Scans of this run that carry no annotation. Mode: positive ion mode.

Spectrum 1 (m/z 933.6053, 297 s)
Mass;RelativeIntensity %
816.6044;5
738.9553;5
707.9160;5
618.1406;5
519.1285;5
483.2523;5
482.2279;5
481.7262;5
481.2282;16
480.2315;35
479.2345;21
478.2318;100
437.2865;6
357.1393;8

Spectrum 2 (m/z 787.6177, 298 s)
Mass;RelativeIntensity %
785.4993;53
725.0438;42
716.3155;44
713.3682;42
630.0052;45
606.6180;45
539.3276;56
538.3289;67
478.2341;100
459.2290;42
400.2536;41
357.1417;81
320.8779;42
312.1731;58

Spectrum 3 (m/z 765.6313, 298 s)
Mass;RelativeIntensity %
750.5079;6
711.8013;5
703.2964;5
636.2888;6
516.3465;10
509.3456;6
508.3276;13
451.2307;5
357.1472;6
251.1840;13
250.2504;6
250.1788;100
223.1911;7
222.1861;8

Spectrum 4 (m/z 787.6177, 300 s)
Mass;RelativeIntensity %
783.3728;37
761.3422;38
756.4144;43
720.0646;59
701.0289;40
683.5065;37
539.3307;100
538.3301;37
441.9590;37
440.1454;37
410.2674;38
331.1603;34
294.9381;36
216.1295;39

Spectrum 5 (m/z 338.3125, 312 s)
Mass;RelativeIntensity %
336.1760;100
336.1322;62
312.2013;92
295.2354;60
281.1372;67
258.2744;75
257.1053;58
246.8218;67
199.9570;63
133.0672;62
48.9639;63

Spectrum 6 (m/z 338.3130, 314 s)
Mass;RelativeIntensity %
336.2010;67
323.1878;58
320.2612;67
303.3137;62
296.3608;80
292.9146;65
259.2822;60
211.2050;100
206.0433;58
164.1070;78

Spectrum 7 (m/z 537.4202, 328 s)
Mass;RelativeIntensity %
518.2787;64
507.5043;83
409.7102;60
385.1470;67
372.0421;67
327.1346;61
312.6722;76
272.1650;60
271.1451;72
226.9476;100
161.0203;68
157.0532;67
156.0846;63
127.0358;68

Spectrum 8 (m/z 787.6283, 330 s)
Mass;RelativeIntensity %
720.7923;66
701.2569;64
700.3403;56
646.2879;74
588.1210;60
547.0422;73
457.1108;58
401.2560;67
362.1832;66
341.2325;62
288.1530;55
285.8776;74
226.9626;100
193.0983;77

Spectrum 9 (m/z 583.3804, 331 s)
Mass;RelativeIntensity %
581.3647;100
581.1065;18
466.8876;17
442.2085;18
408.2092;26
385.2485;18
383.1541;20
341.0855;23
337.8667;19
291.9110;20
282.1487;18
156.1045;18
155.1141;17
143.0635;17

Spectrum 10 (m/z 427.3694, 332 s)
Mass;RelativeIntensity %
401.1448;9
392.2950;7
333.7358;6
318.3841;6
316.1860;24
315.1809;100
277.2133;11
227.1247;8
219.0561;6
165.0932;13
133.0856;10
132.0713;7
122.0760;9
121.0642;21

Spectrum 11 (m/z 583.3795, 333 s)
Mass;RelativeIntensity %
581.3672;100
581.1550;67
564.0479;64
517.2830;62
370.1229;78
369.1465;77
314.7270;70
285.9485;61
278.2189;70
258.2777;62
253.0188;72
236.9292;67
189.1018;64
142.9399;70

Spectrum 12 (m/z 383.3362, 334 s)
Mass;RelativeIntensity %
381.2330;10
365.2043;9
364.0644;9
277.2242;9
272.1579;22
271.1521;100
251.0982;9
233.0890;9
226.9299;10
209.1171;9
177.1075;13
165.0881;35
133.0856;17
94.0789;10

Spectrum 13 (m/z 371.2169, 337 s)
Mass;RelativeIntensity %
369.2308;57
365.3643;51
352.1850;44
345.2035;100
342.2522;44
335.6802;76
328.1952;50
327.1989;80
268.2668;48
229.8862;44
229.0061;50
224.9084;52
188.1074;50
113.1378;50

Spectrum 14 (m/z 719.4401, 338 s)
Mass;RelativeIntensity %
639.2019;9
618.0845;9
559.0930;9
558.6367;9
422.2386;11
389.1741;20
373.1611;13
372.1632;45
371.1615;100
304.2093;10
303.1829;11
295.1743;9
201.1159;9
177.1139;10

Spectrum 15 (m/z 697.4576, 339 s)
Mass;RelativeIntensity %
506.5154;8
500.1541;9
373.1608;18
372.1637;21
371.1611;100
371.0534;9
363.1656;8
362.2532;10
361.2418;8
359.2930;8
313.2854;8
305.7069;8
294.1667;10
161.0939;8

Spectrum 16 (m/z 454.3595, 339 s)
Mass;RelativeIntensity %
451.2961;46
447.2030;38
443.1977;32
442.7119;32
433.1723;38
431.2139;31
430.2014;44
371.1652;100
367.1314;30
323.2244;34
287.0874;36
271.1490;59
209.0802;31
180.0629;31

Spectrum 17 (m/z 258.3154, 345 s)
Mass;RelativeIntensity %
256.3018;74
256.2636;100
245.2949;45
237.1059;40
233.9332;41
222.0782;38
221.1540;47
217.0806;43
199.8608;50
198.0925;41
169.0840;45
161.0699;60
139.1086;41
126.0866;48

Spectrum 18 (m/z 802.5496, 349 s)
Mass;RelativeIntensity %
785.3260;81
759.4355;76
758.1694;84
731.9374;100
641.3464;90
601.3056;87
511.1149;71
373.2093;73
372.1652;70
371.1817;76
289.1496;71
224.1616;94
170.1178;70
134.9995;70

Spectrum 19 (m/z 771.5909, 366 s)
Mass;RelativeIntensity %
768.5359;96
767.2733;64
761.3431;70
749.6446;60
698.4927;82
656.0511;73
568.8907;63
432.9081;59
424.2207;71
401.1581;64
371.1614;100
288.9210;59
227.9531;59
226.9502;60

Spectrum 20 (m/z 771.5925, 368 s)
Mass;RelativeIntensity %
768.5339;91
729.3001;65
727.3562;100
704.9919;65
679.9590;61
672.2035;61
423.2213;61
384.1456;58
373.1573;58
301.1803;65
292.2383;62
226.9538;57
203.1778;55
161.0226;56

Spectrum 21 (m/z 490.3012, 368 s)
Mass;RelativeIntensity %
480.9460;24
471.3246;20
442.1910;21
437.1943;30
424.1813;38
420.1758;23
419.1772;49
406.1721;26
401.1645;100
384.2119;21
384.1587;20
383.1568;76
369.1415;23
365.1446;62

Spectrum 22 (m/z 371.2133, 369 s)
Mass;RelativeIntensity %
369.2945;57
361.0796;63
347.2026;47
346.2099;62
345.2059;57
328.2023;100
327.1933;96
288.8736;49
283.1328;51
186.0277;89
185.0263;51
141.1111;46
121.1057;46
106.0873;62

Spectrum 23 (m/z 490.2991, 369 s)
Mass;RelativeIntensity %
488.2982;29
468.1418;20
443.1985;43
442.1908;23
425.1843;25
424.1776;23
419.1746;39
406.1662;24
401.1691;72
384.1585;37
383.1523;49
367.1508;27
365.1472;100
274.2342;25

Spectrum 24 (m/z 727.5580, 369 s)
Mass;RelativeIntensity %
629.8215;75
620.2850;76
605.2965;83
598.0486;81
479.2107;69
441.3072;69
374.9044;90
371.1533;83
262.9258;83
255.1631;75
247.2037;75
244.2188;97
226.9538;81
170.0979;100

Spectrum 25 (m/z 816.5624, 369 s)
Mass;RelativeIntensity %
752.9714;57
743.4087;47
741.4135;96
736.5831;53
695.3441;74
439.1529;51
391.2044;86
390.1974;82
372.1624;100
371.1728;57
332.2007;48
325.1663;51
197.1032;55
174.9327;53

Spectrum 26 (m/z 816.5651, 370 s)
Mass;RelativeIntensity %
810.8778;25
799.4670;26
794.2712;27
756.0432;25
734.7482;25
720.3965;27
709.0552;28
694.3378;58
651.3400;29
408.2109;41
390.2007;100
329.1288;29
294.9418;27
134.0976;29

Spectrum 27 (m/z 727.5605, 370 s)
Mass;RelativeIntensity %
725.6827;43
709.2036;52
700.8663;51
661.4440;46
597.9172;44
489.1978;51
429.1859;50
375.1934;47
371.1661;100
303.0929;42
226.9448;46
200.1036;48
185.1440;54
163.1530;49

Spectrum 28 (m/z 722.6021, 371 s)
Mass;RelativeIntensity %
719.4818;82
719.3448;71
705.4800;44
500.7697;46
463.9322;35
444.2045;33
399.1678;37
371.1592;100
365.1328;34
357.1430;35
247.2051;60
152.0586;35
151.1472;42
133.0870;34

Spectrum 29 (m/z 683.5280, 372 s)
Mass;RelativeIntensity %
662.3188;50
617.5223;65
597.3260;100
589.8576;52
565.2133;57
537.1584;49
411.1991;52
371.1532;57
351.1291;53
347.2250;50
300.2449;60
255.1629;48
250.9688;54
243.1190;49

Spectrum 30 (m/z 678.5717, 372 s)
Mass;RelativeIntensity %
675.3854;34
597.3350;47
419.4511;44
371.1635;37
291.2455;36
285.1148;39
270.9750;36
247.2030;100
226.9536;33
197.1310;35
165.1286;34
152.1541;40
133.0879;42
129.0717;40

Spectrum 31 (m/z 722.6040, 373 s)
Mass;RelativeIntensity %
564.2864;77
527.3713;92
465.1670;77
442.2939;88
426.9049;72
398.2576;75
371.8206;82
339.2258;92
291.2354;85
247.2098;80
221.0571;77
206.0009;100
135.0832;85
133.0833;73

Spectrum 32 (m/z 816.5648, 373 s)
Mass;RelativeIntensity %
796.4754;26
759.4249;45
715.4321;26
713.4245;69
694.3408;66
678.3457;65
655.3782;34
538.2433;31
407.2217;28
391.2055;28
390.1935;100
376.1898;24
289.1749;26
202.0831;28

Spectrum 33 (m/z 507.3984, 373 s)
Mass;RelativeIntensity %
505.3430;50
486.1605;44
485.1524;47
440.1552;100
421.2170;47
403.1963;50
330.1613;44
289.9359;44
272.1682;51
235.0550;52
219.0408;48
171.0565;94
169.0818;51
119.0884;46

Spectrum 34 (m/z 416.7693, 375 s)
Mass;RelativeIntensity %
409.2618;73
399.3280;97
377.2189;70
368.6730;70
322.1446;74
313.8346;68
303.1353;100
298.2757;67
215.1359;73
189.0794;74
180.1101;65
133.0602;65
128.1441;67
121.0989;73

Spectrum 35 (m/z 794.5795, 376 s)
Mass;RelativeIntensity %
547.3099;16
473.2796;14
472.2798;24
445.2826;14
359.1957;40
331.2004;45
295.2039;14
263.1454;12
262.1448;31
220.1686;53
198.1129;21
180.1007;17
170.1155;22
134.0961;100

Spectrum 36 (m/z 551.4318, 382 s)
Mass;RelativeIntensity %
509.9743;64
485.3360;70
399.1869;64
369.3303;100
331.1853;74
287.1359;64
243.1219;62
227.1302;70
217.0781;66
199.1024;61
188.0667;66
186.0860;72
158.9634;69
142.0638;79

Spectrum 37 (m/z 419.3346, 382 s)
Mass;RelativeIntensity %
417.7111;33
417.2121;80
416.7109;100
416.6556;12
410.2187;11
409.7231;10
408.7208;10
388.2011;13
365.2005;16
293.1329;12
267.1494;13
249.1090;12
163.1171;13
134.0962;15

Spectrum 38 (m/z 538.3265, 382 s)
Mass;RelativeIntensity %
507.3042;68
498.4935;72
425.1876;66
421.2292;83
417.7204;88
416.7043;75
400.9739;71
391.1180;82
340.1642;74
331.9099;74
245.1209;72
226.9533;100
191.1039;71
178.1180;71

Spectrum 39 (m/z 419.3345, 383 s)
Mass;RelativeIntensity %
417.7177;14
417.2109;43
416.7104;100
411.1945;10
406.1889;12
388.1969;16
339.1557;10
337.1615;10
325.8621;11
321.1466;13
293.1387;18
271.1155;10
253.0828;14
125.0723;12

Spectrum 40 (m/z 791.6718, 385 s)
Mass;RelativeIntensity %
767.4923;22
547.3066;24
529.3105;21
473.2891;36
472.2813;44
444.2818;21
359.1960;48
331.2042;69
277.2232;21
263.1470;32
262.1460;27
198.1124;41
180.1030;42
134.0959;100

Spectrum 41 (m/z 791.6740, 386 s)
Mass;RelativeIntensity %
789.5327;63
724.8829;33
547.3468;36
547.3096;36
408.2182;42
359.2028;62
332.2073;54
331.2047;96
329.2473;33
180.1019;36
177.0124;40
170.1183;36
134.0974;100
133.0878;37

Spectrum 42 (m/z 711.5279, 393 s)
Mass;RelativeIntensity %
691.4512;93
649.3593;100
629.7249;77
624.5874;91
440.9382;73
393.3047;73
346.2499;82
316.8909;68
315.1717;75
275.1998;73
267.1558;68
242.1082;73
229.0774;71
177.1287;73

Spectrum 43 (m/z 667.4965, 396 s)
Mass;RelativeIntensity %
665.3456;69
664.4323;76
652.7388;67
647.2903;79
427.1989;72
377.1711;79
375.2607;73
275.0703;78
226.9476;100
205.1184;70
187.1438;69
184.0670;72
181.1201;66
119.0728;67

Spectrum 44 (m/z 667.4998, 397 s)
Mass;RelativeIntensity %
665.3850;76
664.3538;71
630.7456;82
607.3937;69
397.1992;66
358.2390;73
318.0485;82
311.3139;74
301.2158;68
270.3184;74
264.1221;71
257.1802;94
181.0929;100
140.0672;77

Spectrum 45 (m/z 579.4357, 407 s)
Mass;RelativeIntensity %
576.3559;100
575.4296;78
542.1737;80
457.2405;96
429.0128;73
427.8102;76
366.2993;84
363.2308;85
295.1031;91
284.1120;76
271.1463;96
249.2265;96
184.8851;89
155.0603;73

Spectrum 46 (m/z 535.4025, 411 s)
Mass;RelativeIntensity %
532.3450;100
511.5126;81
494.2007;87
476.3114;92
443.2108;87
423.1843;77
417.0382;81
397.1786;79
349.2715;81
344.0774;98
332.9666;92
169.0519;81
158.9772;96
124.9912;77

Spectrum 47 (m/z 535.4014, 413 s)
Mass;RelativeIntensity %
486.2970;84
472.3181;81
469.2744;70
465.5060;100
441.3362;67
440.9225;70
439.3237;67
439.1527;70
407.1703;67
356.8913;76
286.1345;67
240.8881;70
237.1474;76
183.1144;79

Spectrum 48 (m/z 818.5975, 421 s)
Mass;RelativeIntensity %
816.7416;80
815.4905;81
801.4741;66
721.3795;65
716.4276;71
709.4379;75
693.3732;96
569.2917;82
301.0980;100
288.1646;73
209.0409;77
202.0831;59
198.1060;63
117.0753;66

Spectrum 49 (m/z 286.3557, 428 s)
Mass;RelativeIntensity %
284.3303;100
284.2907;16
284.0416;19
269.3042;12
265.8937;18
237.0988;16
227.0899;18
224.9361;14
215.1784;14

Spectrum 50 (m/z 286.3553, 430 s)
Mass;RelativeIntensity %
284.3337;100
284.2992;30
268.2993;17
265.0314;17
243.1731;19
242.9281;18
240.8855;16
222.9887;17
220.9307;23
206.2196;15
195.0873;14
191.8823;15
132.9842;17
113.1389;20

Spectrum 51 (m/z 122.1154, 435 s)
Mass;RelativeIntensity %
108.0749;35
107.0714;100
106.0647;85

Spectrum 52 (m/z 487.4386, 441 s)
Mass;RelativeIntensity %
485.2955;78
442.2211;63
409.2593;75
403.0518;70
396.2023;67
374.8416;73
359.1794;100
359.1266;63
347.1764;73
329.1969;90
304.0183;65
251.8718;70
226.9515;67
201.1389;63

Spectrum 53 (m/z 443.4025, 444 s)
Mass;RelativeIntensity %
441.7684;100
441.3867;44
441.3029;43
441.2517;42
427.4854;42
405.2779;37
399.3393;49
363.2047;37
349.2872;34
315.1780;37
269.1587;33
218.1635;34
217.0745;44
190.0926;35

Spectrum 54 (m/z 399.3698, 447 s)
Mass;RelativeIntensity %
396.3269;76
375.1709;81
357.9452;96
348.1501;94
331.2123;85
288.2361;100
284.1731;74
271.0717;67
262.9221;63
231.0778;91
178.8540;80
175.0163;69
173.0790;81

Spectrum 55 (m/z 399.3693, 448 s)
Mass;RelativeIntensity %
397.7387;97
397.2428;68
397.2111;95
385.3056;60
379.4304;78
379.1940;97
363.3301;62
335.0149;65
314.9373;60
287.1429;73
247.2118;81
227.8499;100
191.1009;75
95.0866;60

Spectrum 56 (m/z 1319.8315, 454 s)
Mass;RelativeIntensity %
1292.6238;47
1291.6555;36
1018.4687;35
1017.4587;41
890.4848;36
858.3816;37
661.3352;62
659.3120;70
627.3397;100
599.3380;37
462.2593;38
353.1667;41
331.1593;41
275.1717;41

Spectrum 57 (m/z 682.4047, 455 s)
Mass;RelativeIntensity %
680.7964;30
680.2971;60
679.7917;55
679.2913;100
671.7983;14
671.3095;38
665.2830;17
649.3496;17
649.3166;12
639.7609;13
639.2568;12
518.7036;12
360.2766;12
333.1408;12

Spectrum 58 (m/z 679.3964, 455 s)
Mass;RelativeIntensity %
650.3284;64
639.2613;59
633.7776;36
615.2554;42
613.3222;38
535.3717;43
521.6989;54
517.3538;42
375.1328;36
366.1217;100
333.1503;40
265.1461;36
152.0659;53
119.0846;42

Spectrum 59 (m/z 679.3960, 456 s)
Mass;RelativeIntensity %
679.3989;84
676.4623;99
671.7934;85
671.3008;74
665.3082;85
665.2728;100
590.7820;69
565.2963;64
522.2082;62
521.7144;66
517.4357;72
438.2001;70
434.0862;64
367.1299;65

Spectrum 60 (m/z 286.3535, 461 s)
Mass;RelativeIntensity %
284.3364;100
284.2937;79
269.3164;44
249.9765;67
202.8629;44
189.1098;60
172.0916;39
171.0647;47
167.0804;37
143.1087;48

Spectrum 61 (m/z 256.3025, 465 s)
Mass;RelativeIntensity %
254.0386;74
240.2605;74
238.2139;75
238.0542;79
229.0807;66
222.9396;83
207.1792;68
197.1091;68
189.9919;77
185.1331;83
145.0166;96
95.0831;100

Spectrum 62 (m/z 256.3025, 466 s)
Mass;RelativeIntensity %
252.9170;73
221.0332;63
214.0283;80
198.1127;66
193.1312;75
169.1235;90
166.1048;51
135.1229;76
129.9847;100
116.1070;86
101.9610;64

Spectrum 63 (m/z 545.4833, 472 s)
Mass;RelativeIntensity %
542.3516;87
526.2086;57
525.4375;78
481.2601;100
479.4041;55
405.2635;55
358.0522;58
289.8205;66
285.1412;57
251.0032;55
226.9535;63
160.1276;68
146.0635;53
135.1114;54

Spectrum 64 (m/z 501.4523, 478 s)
Mass;RelativeIntensity %
499.3026;45
492.3024;45
460.2979;45
357.2203;46
341.2027;61
283.1788;45
247.2062;41
243.9446;46
229.0806;41
226.9521;100
217.0811;41
164.0285;57
136.1216;49
131.0691;42

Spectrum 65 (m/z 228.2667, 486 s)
Mass;RelativeIntensity %
210.2179;70
200.0050;60
186.9950;62
186.9597;76
184.9572;61
181.9522;66
163.9369;46
159.9690;51
158.9628;54
155.1091;57
145.9289;100
123.1179;49
103.9436;46
97.9665;49

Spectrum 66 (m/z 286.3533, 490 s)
Mass;RelativeIntensity %
284.2916;43
268.3035;37
266.2848;34
266.1420;38
245.1800;36
245.1520;100
220.9314;37
216.0533;51
195.1357;37
155.1809;43
142.0821;52
135.1183;34

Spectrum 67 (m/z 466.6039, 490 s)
Mass;RelativeIntensity %
464.2802;71
463.7673;65
463.2740;63
351.8441;63
313.0202;49
299.2347;49
283.1755;54
282.8240;62
264.9326;54
247.0905;50
214.9142;56
184.8895;50
141.9541;60
129.9870;100

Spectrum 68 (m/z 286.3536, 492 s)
Mass;RelativeIntensity %
284.3309;81
284.2900;100
284.1070;90
282.2720;81
270.8826;83
268.2267;75
261.0731;67
220.9366;73
217.8997;79
167.0417;88
156.9956;88
146.1115;87

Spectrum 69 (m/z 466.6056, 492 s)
Mass;RelativeIntensity %
464.2999;81
463.7771;79
463.2928;49
435.7871;74
398.1804;81
397.8191;79
370.1556;74
324.1395;89
284.1875;100
242.2794;77
214.2525;72
194.0670;72

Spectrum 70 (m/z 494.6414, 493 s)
Mass;RelativeIntensity %
491.2599;60
475.3562;57
463.2996;69
383.2082;59
376.1518;56
350.8924;57
288.9232;100
267.2239;69
253.1955;66
243.9477;74
225.2628;71
184.8895;60
177.0868;59
175.9421;71

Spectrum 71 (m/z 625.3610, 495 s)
Mass;RelativeIntensity %
623.3821;100
565.2460;83
556.9011;82
539.2504;77
522.2682;64
509.1999;74
466.2407;73
465.2332;69
451.2270;82
422.2431;89
397.2629;60
350.9230;60
295.1631;57
226.9565;68

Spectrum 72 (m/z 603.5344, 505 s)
Mass;RelativeIntensity %
601.4432;79
584.4365;69
550.2499;69
503.3094;66
485.9802;62
400.9261;71
364.2014;66
342.8046;66
337.8454;67
315.9181;64
292.2313;67
232.0877;74
227.9534;66
147.0756;100

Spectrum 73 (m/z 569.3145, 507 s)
Mass;RelativeIntensity %
569.3087;100
567.3500;26
566.3423;29
523.1421;24
501.9037;30
477.2507;38
430.8993;26
319.1230;27
275.2003;27
231.1003;24
226.9495;57
221.1817;25
216.0567;27
157.0782;30

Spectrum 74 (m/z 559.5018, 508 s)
Mass;RelativeIntensity %
557.2514;90
522.7553;100
509.3623;78
471.2795;74
460.3032;78
423.9202;98
387.0241;100
342.0678;90
318.9596;90
294.1321;81
288.9283;76
273.1806;90
270.0815;76
184.8899;95

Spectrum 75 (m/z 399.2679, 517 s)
Mass;RelativeIntensity %
397.2496;77
382.4054;75
357.2119;70
337.0429;75
331.2162;85
311.2895;73
271.9010;82
257.1197;67
242.0452;67
226.9526;80
215.0530;73
199.1267;73
173.0705;93
149.0957;100

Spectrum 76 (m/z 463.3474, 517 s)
Mass;RelativeIntensity %
461.3267;43
461.2669;42
460.1607;44
445.3637;51
401.1730;56
393.2043;100
326.2053;45
319.1711;70
309.0573;41
287.1459;48
260.9531;51
257.0814;52
242.2867;51
189.1276;58

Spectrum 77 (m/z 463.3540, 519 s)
Mass;RelativeIntensity %
461.7628;78
461.3139;86
460.2632;100
429.1993;78
405.2425;94
394.2151;82
337.0977;73
335.7984;80
265.0350;80
263.8152;71
212.0116;76
195.1178;73
128.9511;73

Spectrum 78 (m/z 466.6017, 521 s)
Mass;RelativeIntensity %
464.3708;78
463.2737;87
442.3918;76
374.8904;75
335.2119;87
331.7997;76
324.3359;96
316.8968;86
275.1559;78
273.0771;76
267.1353;84
265.9658;80
242.2853;100
184.8911;78

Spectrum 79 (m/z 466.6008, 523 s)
Mass;RelativeIntensity %
464.7740;54
464.2845;99
463.7791;51
463.2843;52
427.1164;58
402.1485;50
396.6727;54
381.2083;53
333.1349;61
286.0784;61
265.9606;100
263.9254;53
226.9544;52
216.0932;58

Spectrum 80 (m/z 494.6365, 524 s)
Mass;RelativeIntensity %
486.0576;37
485.2990;37
484.2738;41
463.2696;44
437.2259;42
424.9069;37
362.9304;66
304.8985;40
293.9977;41
271.2849;35
254.1455;48
229.0737;40
226.9505;100
113.1342;38

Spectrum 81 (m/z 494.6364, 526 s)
Mass;RelativeIntensity %
492.8014;43
492.5673;44
477.8496;42
464.1951;39
427.2973;44
411.0072;42
362.9135;46
357.1446;42
356.9172;46
288.9212;96
270.3352;51
226.9514;100
164.0836;50
158.9653;49

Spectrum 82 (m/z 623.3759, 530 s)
Mass;RelativeIntensity %
606.2608;53
605.2737;79
559.2367;57
551.2635;65
549.2488;82
535.2710;53
533.2523;48
531.2405;100
521.2491;50
503.2419;48
478.2339;48
477.2351;93
460.2179;49
164.9202;48

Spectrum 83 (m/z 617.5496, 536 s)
Mass;RelativeIntensity %
615.3180;66
603.4558;64
602.5176;86
576.2454;71
550.3488;80
515.2454;73
461.2355;71
398.8735;100
371.1995;89
346.9548;68
299.0984;66
274.1457;71
213.1249;66
152.0471;88

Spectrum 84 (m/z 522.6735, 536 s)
Mass;RelativeIntensity %
456.1472;75
437.2406;76
389.3341;64
373.2879;66
309.2837;71
288.9213;78
261.1387;100
252.8802;64
239.1340;80
210.1117;85
205.0348;81
173.0752;76
154.1275;68
127.9651;68

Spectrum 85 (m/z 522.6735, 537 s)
Mass;RelativeIntensity %
519.8354;100
493.2588;85
481.3031;72
466.5410;77
398.1386;81
386.1565;83
280.9912;72
271.1427;75
265.9582;91
265.2091;74
254.2776;77
226.9484;74
184.8849;83
106.0646;70

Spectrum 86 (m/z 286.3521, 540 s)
Mass;RelativeIntensity %
284.2939;100
268.3194;10
220.9339;9
217.9215;11
211.1774;10
156.1797;10
130.1238;13
105.0669;11

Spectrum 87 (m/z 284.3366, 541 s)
Mass;RelativeIntensity %
282.2836;62
243.8900;61
213.8723;66
158.9597;62
152.9195;67
144.1371;100
135.1213;74
109.0984;89
102.0882;62

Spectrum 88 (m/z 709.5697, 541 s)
Mass;RelativeIntensity %
678.4223;44
667.4120;41
567.8508;41
527.3802;43
427.2789;37
357.2523;37
301.8959;38
298.9644;40
270.9856;55
268.9978;45
226.9515;100
199.0868;38
165.0120;44
159.0751;42

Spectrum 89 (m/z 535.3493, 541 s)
Mass;RelativeIntensity %
533.4420;95
533.3510;69
533.3135;82
531.3539;51
507.2733;56
506.2278;59
462.2362;71
448.2562;67
447.2148;100
435.2547;57
434.2494;58
433.2045;69
355.2168;57
128.0597;48

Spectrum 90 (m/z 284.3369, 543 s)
Mass;RelativeIntensity %
282.2738;64
249.1355;100
244.1326;82
217.0091;69
215.0555;89
187.1349;93
171.1386;84
139.1126;82
123.1142;78
117.0875;84
115.9641;82

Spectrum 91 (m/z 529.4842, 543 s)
Mass;RelativeIntensity %
527.4401;68
527.2823;75
526.2951;100
496.3002;72
484.9338;65
460.4203;67
445.6905;77
385.9616;68
372.3625;100
365.2437;70
236.8781;79
235.1479;74
149.0906;91
104.0680;81

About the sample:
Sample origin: Cyanobacteria
MS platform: maXis
Preparation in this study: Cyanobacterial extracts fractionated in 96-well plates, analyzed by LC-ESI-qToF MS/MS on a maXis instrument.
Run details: method: LC-ESI-qToF MS/MS, maXis
Title: Cyanobacteria
Repository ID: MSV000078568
